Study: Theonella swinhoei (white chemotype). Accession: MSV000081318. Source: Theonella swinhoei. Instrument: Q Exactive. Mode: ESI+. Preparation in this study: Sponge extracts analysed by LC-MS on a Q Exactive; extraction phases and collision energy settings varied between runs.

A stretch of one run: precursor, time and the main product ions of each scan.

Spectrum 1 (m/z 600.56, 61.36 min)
135.1168; 68
137.1323; 140
151.1476; 69
157.1221; 152
175.1328; 360
233.1748; 111
267.2104; 98
285.2199; 81
313.2732; 999
314.2769; 251
325.2731; 399
326.2763; 116
327.2888; 578
328.2921; 136
563.5030; 526
564.5063; 337
565.5176; 541
566.5221; 216

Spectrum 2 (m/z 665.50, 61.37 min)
157.1224; 447
159.1379; 121
175.1330; 999
176.1366; 111
233.1746; 432
259.2420; 111
291.2161; 103
294.2791; 117
359.0284; 310
363.2894; 106
389.2517; 108
439.2029; 234
447.2928; 150
495.2658; 500
496.2687; 220
505.3342; 167
563.3771; 146
621.4174; 130

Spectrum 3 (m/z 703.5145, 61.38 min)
157.1223; 363
175.1329; 999
223.0635; 233
225.0426; 535
233.1745; 464
285.0087; 198
291.2157; 116
299.0613; 471
300.0614; 139
355.0689; 150
389.2504; 186
442.0337; 192
447.2924; 239
500.0205; 121
505.3340; 259
563.3763; 279
621.4184; 247
679.4594; 320

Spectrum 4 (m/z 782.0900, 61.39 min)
175.1328; 999
176.1364; 104
225.0425; 92
233.1745; 463
291.2158; 96
299.0611; 105
307.2628; 85
331.2085; 77
367.2686; 86
389.2504; 218
447.2925; 299
505.3343; 297
563.3765; 320
621.4185; 337
679.4595; 346
680.4636; 98
737.5021; 333
738.5057; 83

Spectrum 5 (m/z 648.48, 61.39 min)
215.1630; 86
227.2003; 83
231.1146; 93
233.1745; 999
234.1779; 131
251.1851; 101
259.2419; 106
291.2160; 222
309.2264; 154
327.2893; 79
349.2570; 77
367.2692; 131
389.2491; 98
447.2936; 128
505.3346; 124
563.3763; 177
621.4189; 165
622.4244; 78

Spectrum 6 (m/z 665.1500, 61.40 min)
157.1223; 429
159.1378; 100
175.1328; 999
176.1363; 100
233.1745; 430
294.2791; 145
359.0280; 392
363.2886; 103
389.2506; 102
439.2028; 326
440.2060; 121
447.2922; 134
495.2658; 784
496.2690; 360
505.3338; 138
551.3318; 127
563.3759; 127
621.4173; 149

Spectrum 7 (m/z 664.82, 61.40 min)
157.1223; 431
159.1380; 96
175.1329; 999
176.1363; 102
233.1744; 423
294.2788; 119
309.2269; 90
359.0281; 335
389.2507; 121
439.2029; 362
440.2063; 129
447.2928; 164
495.2661; 888
496.2692; 371
505.3346; 163
551.3332; 151
563.3765; 163
621.4182; 188

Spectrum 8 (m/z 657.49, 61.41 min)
157.1224; 442
159.1378; 104
175.1328; 999
176.1362; 133
227.1998; 226
233.1749; 484
291.2166; 118
309.2260; 73
313.2729; 43
325.2737; 70
327.2880; 72
389.2495; 116
447.2937; 164
505.3338; 164
563.3773; 140
621.4166; 190

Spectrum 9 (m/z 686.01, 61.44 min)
205.1950; 326
223.0634; 219
225.0427; 367
233.1745; 368
261.2574; 846
285.0091; 452
299.0614; 637
355.0694; 460
356.0699; 175
359.0281; 491
360.0288; 188
363.2888; 999
364.2923; 236
505.3345; 180
563.3762; 171
621.4179; 165
651.5345; 274
679.4592; 194

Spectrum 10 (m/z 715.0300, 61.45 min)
157.1222; 390
159.1378; 94
175.1328; 999
223.0628; 125
225.0424; 259
227.2002; 389
233.1744; 458
285.0092; 140
291.2159; 103
299.0613; 321
355.0693; 126
359.0270; 104
389.2514; 110
447.2927; 173
505.3332; 166
563.3761; 155
621.4175; 164
679.4597; 187

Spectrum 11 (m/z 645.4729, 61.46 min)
157.1223; 451
159.1377; 80
175.1329; 999
176.1362; 118
233.1746; 454
291.2162; 102
313.1987; 70
313.2742; 124
389.2504; 233
447.2924; 338
448.2992; 87
487.3241; 68
505.3340; 300
506.3374; 90
563.3773; 290
564.3784; 124
621.4199; 330
622.4217; 120

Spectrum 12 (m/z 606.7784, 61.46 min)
133.0860; 146
135.1169; 72
157.1223; 399
159.1376; 74
175.1329; 833
176.1361; 96
233.1745; 324
276.2684; 105
294.2788; 999
295.2827; 112
309.2274; 70
325.2726; 126
339.2896; 68
367.2683; 72
389.2508; 103
447.2923; 113
505.3351; 145
563.3746; 115

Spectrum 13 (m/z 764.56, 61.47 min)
233.1745; 999
291.2123; 246
299.0601; 286
389.2502; 302
447.2924; 427
467.3091; 218
496.3284; 270
505.3343; 380
525.3488; 215
554.3729; 216
563.3763; 469
583.3942; 209
612.4133; 250
621.4174; 492
679.4600; 534
680.4653; 223
737.5002; 581
738.5082; 242

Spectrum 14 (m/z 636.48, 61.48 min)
133.0861; 108
149.0233; 87
157.1223; 447
159.1379; 107
175.1328; 999
176.1362; 102
233.1745; 509
291.2140; 85
309.2267; 70
343.0550; 102
367.2686; 83
389.2507; 122
399.1170; 131
447.2931; 144
505.3357; 118
525.2568; 151
563.3762; 98
621.4184; 137

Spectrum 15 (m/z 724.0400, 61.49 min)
157.1223; 414
175.1330; 999
225.0426; 130
233.1747; 486
299.0615; 157
309.2787; 462
313.1979; 124
331.2089; 136
389.2503; 407
447.2923; 483
495.2671; 110
505.3342; 507
563.3770; 487
564.3790; 116
621.4170; 459
622.4243; 140
679.4609; 464
680.4660; 145

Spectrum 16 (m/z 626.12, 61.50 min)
149.0232; 198
157.1223; 507
175.1329; 999
227.2003; 954
233.1746; 396
294.2790; 501
313.2734; 154
325.2729; 250
327.2891; 200
339.2885; 217
389.2506; 234
447.2939; 341
505.3353; 316
563.3752; 279
621.4178; 348
622.4209; 129
623.5051; 140
624.5056; 258

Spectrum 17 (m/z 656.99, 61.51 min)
157.1223; 453
159.1372; 89
175.1328; 999
176.1362; 87
227.2003; 333
233.1744; 385
251.1847; 64
291.2168; 69
331.2086; 69
389.2486; 171
447.2918; 261
505.3343; 304
506.3355; 73
563.3757; 283
564.3798; 63
621.4182; 263
622.4203; 82
655.3282; 112

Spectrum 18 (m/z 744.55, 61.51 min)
225.0426; 404
233.1744; 806
285.0090; 999
286.0096; 326
299.0612; 977
300.0615; 461
355.0689; 909
356.0697; 427
359.0284; 576
360.0280; 319
389.2504; 473
447.2923; 597
505.3341; 461
563.3759; 471
605.5504; 477
621.4191; 633
679.4604; 585
737.5020; 574

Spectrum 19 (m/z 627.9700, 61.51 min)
133.0859; 95
149.0233; 123
157.1223; 390
175.1329; 770
176.1365; 75
227.2003; 999
228.2039; 154
233.1747; 255
241.1426; 85
294.2796; 131
313.2729; 84
389.2503; 160
447.2920; 253
505.3344; 241
563.3762; 207
564.3777; 80
621.4180; 273
622.4199; 82

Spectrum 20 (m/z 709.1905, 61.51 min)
157.1223; 401
159.1379; 86
175.1329; 999
176.1362; 93
225.0426; 151
227.2002; 132
233.1744; 486
285.0086; 99
291.2162; 114
299.0615; 154
389.2498; 88
447.2939; 106
505.3349; 114
563.3761; 98
597.4435; 255
598.4462; 114
621.4186; 111
679.4586; 150

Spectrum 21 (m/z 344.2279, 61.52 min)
87.0447; 42
89.0603; 999
90.0635; 47
98.9846; 393
116.1436; 41
133.0860; 383
174.9922; 53
177.1123; 43

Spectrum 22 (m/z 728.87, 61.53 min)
157.1223; 386
175.1329; 999
233.1746; 502
291.2166; 112
299.0614; 139
331.2085; 129
389.2503; 332
390.2533; 114
447.2922; 446
448.2961; 137
505.3338; 404
506.3375; 140
563.3765; 432
564.3787; 160
621.4182; 346
622.4202; 212
679.4594; 404
680.4644; 205

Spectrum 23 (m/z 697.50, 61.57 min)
157.1223; 252
175.1329; 662
223.0632; 424
225.0426; 999
233.1745; 325
283.2627; 273
285.0086; 390
299.0613; 799
300.0618; 328
301.0584; 262
309.2784; 284
355.0695; 248
389.2506; 464
447.2923; 577
505.3341; 533
563.3773; 415
621.4170; 474
679.4603; 386

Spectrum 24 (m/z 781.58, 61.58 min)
175.1328; 999
176.1359; 111
233.1743; 513
299.0614; 127
331.2093; 117
389.2506; 344
438.2860; 128
447.2928; 403
467.3065; 117
505.3338; 420
506.3350; 115
525.3490; 127
563.3760; 441
621.4171; 557
679.4603; 590
680.4637; 149
737.5020; 510
738.5020; 140

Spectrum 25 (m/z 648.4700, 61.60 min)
157.1222; 499
175.0754; 135
175.1328; 999
233.1742; 402
380.2450; 134
389.2502; 342
409.2651; 191
438.2869; 246
447.2922; 394
467.3059; 213
496.3296; 250
505.3335; 358
525.3508; 197
554.3710; 156
563.3757; 414
612.4114; 152
621.4177; 458
622.4216; 160

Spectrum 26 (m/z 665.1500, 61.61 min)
157.1223; 295
175.1329; 728
233.1745; 314
359.0277; 173
383.1401; 105
389.2506; 245
438.2867; 124
439.2023; 472
440.2057; 161
447.2921; 350
495.2656; 999
496.2680; 447
505.3341; 341
551.3286; 175
563.3760; 312
564.3802; 107
621.4182; 319
622.4224; 121

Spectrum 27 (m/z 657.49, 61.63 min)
157.1223; 418
159.1379; 97
175.1328; 999
176.1364; 107
227.2002; 268
233.1745; 459
291.2164; 100
331.2090; 93
389.2509; 318
447.2924; 437
448.2959; 86
505.3347; 409
506.3380; 81
563.3761; 403
564.3808; 110
621.4175; 424
622.4221; 113
655.3254; 84

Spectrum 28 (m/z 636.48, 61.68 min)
133.0860; 109
157.1223; 411
159.1380; 93
175.1329; 999
233.1746; 473
343.0550; 693
344.0580; 117
389.2508; 196
399.1176; 906
400.1206; 182
447.2927; 230
469.1959; 385
470.1990; 105
505.3343; 227
525.2588; 915
526.2620; 285
563.3765; 215
621.4182; 206

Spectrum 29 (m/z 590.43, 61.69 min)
163.1478; 123
175.1329; 999
176.1367; 115
177.1120; 72
219.2104; 65
233.1743; 361
239.0952; 122
291.2299; 145
313.2699; 106
389.2501; 154
413.2659; 169
441.2964; 694
442.2993; 191
447.2901; 173
467.3093; 66
505.3332; 126
563.3776; 75
588.5314; 67

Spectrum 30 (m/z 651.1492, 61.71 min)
157.1222; 418
159.1377; 87
175.0760; 93
175.1328; 999
176.1365; 102
197.1164; 62
233.1745; 467
261.2577; 68
291.2160; 94
343.0548; 304
344.0567; 74
389.2502; 143
447.2928; 172
469.1939; 128
505.3334; 172
563.3763; 192
621.4170; 210
649.1115; 73
